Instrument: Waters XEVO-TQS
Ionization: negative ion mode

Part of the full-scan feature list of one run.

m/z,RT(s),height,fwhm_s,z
137.256,82,2.4e6,11,-
197.116,82,2.4e6,37,-
143.978,82,2.1e6,29,-
202.878,82,1.9e6,24,-
220.804,82,1.8e6,30,-
450.622,84,6.2e6,75,-
178.422,84,4.6e6,54,-
450.750,84,4.4e6,42,-
299.034,84,3.7e6,49,-
123.939,84,3.2e6,77,-
201.214,84,3.2e6,54,-
179.639,84,3.1e6,26,-
218.115,84,2.8e6,32,-
265.041,84,2.5e6,24,-
165.298,84,2.1e6,13,-
299.290,84,2.0e6,38,-
289.432,84,1.8e6,18,-
478.595,87,5.1e6,62,-
217.987,87,3.8e6,38,-
289.176,87,3.5e6,45,-
179.767,87,3.4e6,41,-
175.157,87,3.3e6,47,-
284.182,87,2.9e6,80,-
196.924,87,2.7e6,21,-
451.582,87,2.7e6,59,-
203.134,87,2.6e6,21,-
200.701,87,2.5e6,88,-
171.572,87,2.3e6,24,-
201.150,87,2.2e6,56,-
171.892,87,2.2e6,16,-
220.164,87,2.0e6,29,-
296.794,87,1.9e6,18,-
451.326,90,4.3e6,80,-
140.457,90,3.3e6,70,-
256.398,90,3.3e6,54,-
174.773,90,3.1e6,54,-
479.363,90,3.1e6,77,-
233.096,90,3.0e6,51,-
154.926,90,2.7e6,24,-
156.911,90,2.5e6,21,-
